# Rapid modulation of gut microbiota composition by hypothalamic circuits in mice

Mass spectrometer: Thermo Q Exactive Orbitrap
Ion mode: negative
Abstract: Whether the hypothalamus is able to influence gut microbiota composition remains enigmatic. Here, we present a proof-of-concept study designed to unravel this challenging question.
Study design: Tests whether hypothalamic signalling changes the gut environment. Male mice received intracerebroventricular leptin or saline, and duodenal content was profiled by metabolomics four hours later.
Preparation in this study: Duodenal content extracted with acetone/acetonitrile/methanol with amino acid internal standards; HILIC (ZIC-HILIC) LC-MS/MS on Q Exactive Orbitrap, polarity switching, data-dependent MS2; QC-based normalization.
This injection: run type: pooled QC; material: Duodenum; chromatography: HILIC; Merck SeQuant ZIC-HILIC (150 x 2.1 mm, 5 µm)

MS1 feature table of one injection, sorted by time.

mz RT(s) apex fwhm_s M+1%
360.1489 201 1.6e5 10 -
265.1476 201 1.6e5 13 -
155.8753 201 1.5e5 23 -
390.1597 201 1.5e5 13 -
107.9950 201 1.5e5 19 -
82.9465 201 1.5e5 19 -
79.9557 201 1.5e5 13 -
541.2831 201 1.4e5 10 -
311.1686 201 1.4e5 13 -
63.9925 201 1.4e5 16 -
154.9997 201 1.4e5 13 -
379.2129 201 1.2e5 13 -
325.1845 201 1.2e5 13 -
72.9932 201 1.1e5 19 -
166.0155 201 1.1e5 32 -
88.9886 201 1.1e5 13 -
116.9298 201 1.1e5 26 -
100.0048 201 9.9e4 16 -
145.9247 201 9.8e4 39 -
124.0165 201 9.7e4 52 -
84.9436 201 9.2e4 13 -
167.0359 201 8.3e4 16 -
376.1440 201 7.7e4 16 -
122.9771 201 7.6e4 19 -
138.9718 201 7.1e4 23 -
633.3656 201 6.4e4 13 -
174.0239 201 6.2e4 23 -
62.9853 201 5.3e4 29 -
110.0260 201 4.6e4 68 -
119.0362 205 9.0e5 36 -
375.1664 205 8.6e5 13 -
226.9968 205 6.1e5 16 -
685.3402 205 4.7e5 10 -
159.0310 205 2.8e5 16 -
695.4680 205 2.8e5 33 38
196.0080 205 2.7e5 16 -
262.0678 205 2.5e5 10 -
238.0215 205 2.4e5 16 -
80.9656 205 2.2e5 16 -
723.4979 205 2.1e5 26 38
167.0394 205 1.8e5 19 -
241.0123 205 1.6e5 19 -
203.0026 205 1.5e5 13 -
321.1554 205 1.2e5 13 -
84.0095 205 1.1e5 26 -
157.8730 205 9.7e4 19 -
122.0010 205 6.5e4 228 -
151.9999 205 5.3e4 179 -
467.1923 208 6.3e5 16 25
251.0521 208 3.8e5 16 -
144.0677 208 3.5e5 13 -
170.0470 208 2.0e5 13 -
160.8430 208 9.3e4 13 -
130.9938 208 5.5e4 13 -
153.0316 208 4.9e4 52 -
140.9874 208 3.4e4 29 -
89.0027 208 3.3e4 16 -
239.0774 211 7.9e5 10 -
164.9873 211 5.3e5 20 -
131.0361 211 5.0e5 23 -
263.0381 211 4.8e5 13 -
308.1536 211 3.9e5 23 17
71.0138 211 2.2e5 16 -
116.0367 211 1.8e5 16 -
113.0257 211 1.5e5 26 -
276.9886 211 1.4e5 13 -
101.0255 211 1.1e5 23 -
645.3441 211 1.1e5 13 -
112.9828 211 9.6e4 23 -
182.9232 211 7.5e4 45 -
278.9856 211 7.2e4 20 -
190.0188 211 6.2e4 23 -
336.1123 211 6.0e4 20 -
189.0540 211 5.1e4 13 -
399.1663 211 4.6e4 23 -
182.9975 214 2.7e5 52 -
135.0309 214 1.5e5 36 -
89.0222 214 1.1e5 33 -
697.4833 214 1.1e5 36 -
126.0209 214 7.7e4 36 -
138.0320 214 6.8e4 36 -
183.0558 214 6.8e4 75 -
167.0030 214 6.0e4 20 -
212.9798 214 4.5e4 101 -
164.0478 214 3.6e4 23 -
89.0476 214 3.2e4 29 -
178.0271 214 2.7e4 26 -
850.3692 218 2.4e5 16 37
247.0628 218 1.1e5 20 -
210.0262 218 9.4e4 13 -
131.0726 218 7.9e4 46 -
187.0428 218 5.0e4 36 -
146.0373 218 4.7e4 33 -
85.0300 218 4.5e4 29 -
137.9764 218 2.0e4 20 -
134.8662 221 8.3e5 42 -
254.0153 221 4.9e5 16 -
136.8643 221 4.5e5 46 -
699.4988 221 3.5e5 39 35
414.0649 221 2.4e5 13 -
169.0516 221 2.2e5 33 -
302.1358 221 1.3e5 16 -
296.0809 221 1.3e5 16 -
192.0345 221 1.3e5 13 -
183.0052 221 1.2e5 36 -
248.0778 221 1.2e5 20 -
485.1658 221 1.1e5 16 -
246.0984 221 9.7e4 13 -
268.0306 221 9.3e4 16 -
176.0033 221 8.9e4 23 -
159.8879 221 8.0e4 16 -
138.8614 221 7.4e4 46 -
203.9978 221 6.7e4 23 -
286.0416 221 6.6e4 23 -
136.0164 221 5.0e4 29 -
154.0269 221 4.5e4 20 -
236.0051 221 4.4e4 26 -
184.9851 221 3.2e4 23 -
131.0474 224 8.9e5 13 -
232.0651 224 8.5e5 13 -
265.0674 224 4.3e5 10 -
671.4658 224 4.1e5 39 33
304.0971 224 3.4e5 19 -
150.0362 224 3.0e5 16 -
367.0931 224 2.2e5 13 -
88.0410 224 1.9e5 16 -
330.0240 224 1.8e5 16 -
148.0251 224 1.8e5 13 -
217.0834 224 1.5e5 13 -
333.0285 224 1.4e5 26 -
492.2265 224 1.0e5 20 -
398.1308 224 8.7e4 10 -
335.1352 224 8.2e4 23 -
734.4630 224 6.8e4 13 -
181.9959 224 5.8e4 13 -
122.0260 224 4.1e4 36 -
291.0179 224 3.9e4 20 -
135.9752 224 3.6e4 26 -
393.0648 228 7.1e4 19 -
182.9748 228 6.3e4 52 -
142.0520 231 1.4e5 19 -
340.0740 231 9.7e4 13 -
231.0447 231 6.6e4 16 -
186.0420 231 6.0e4 19 -
803.3958 231 5.7e4 19 -
403.1607 231 5.3e4 19 -
142.9998 231 3.6e4 26 -
162.0319 231 3.0e4 55 -
154.0158 231 2.9e4 42 -
182.9980 234 2.5e5 39 -
283.0822 234 9.6e4 13 -
399.2756 234 3.4e4 42 -
306.1016 237 1.2e5 20 -
647.3444 237 7.8e4 26 -
313.0864 237 5.6e4 16 -
229.0875 237 3.5e4 33 -
480.2746 237 2.7e4 39 -
132.9930 241 8.9e5 91 -
258.9914 241 3.7e5 23 12
194.9975 241 2.1e5 16 -
502.2901 241 1.7e5 33 -
397.0966 241 1.7e5 20 -
91.9903 241 1.5e5 20 -
499.3306 241 1.5e5 29 -
498.3494 241 1.3e5 29 -
479.1488 241 1.2e5 23 -
349.1505 241 1.1e5 13 -
334.0966 241 7.0e4 13 -
277.5074 241 4.9e4 42 -
717.4738 241 3.9e4 42 -
70.9485 241 2.7e4 33 -
188.0106 241 2.6e4 42 -
201.0234 244 1.4e5 16 -
507.2222 244 8.9e4 16 -
497.9941 244 6.4e4 26 -
249.0553 244 5.6e4 13 -
176.0571 247 1.2e5 13 -
485.2769 247 8.4e4 26 -
140.0114 247 6.4e4 26 -
221.0130 247 4.5e4 49 -
184.9852 247 4.3e4 55 -
182.9706 247 3.3e4 52 -
329.0305 250 1.6e5 20 -
146.9230 250 2.1e4 23 -
512.3001 254 4.3e5 16 -
226.0032 254 1.6e5 13 -
394.1543 254 1.4e5 20 -
79.9554 254 4.0e4 45 -
484.2735 257 2.3e5 33 -
228.9851 257 2.1e5 95 -
128.0705 257 1.6e5 16 -
183.0050 257 9.1e4 23 -
730.3607 257 8.8e4 13 -
872.4719 257 5.2e4 16 -
79.9564 257 5.0e4 46 -
716.3815 260 1.5e5 16 -
163.0082 260 1.1e5 13 -
478.2122 260 9.1e4 13 -
527.2677 260 6.6e4 16 -
556.3325 263 3.5e5 13 29
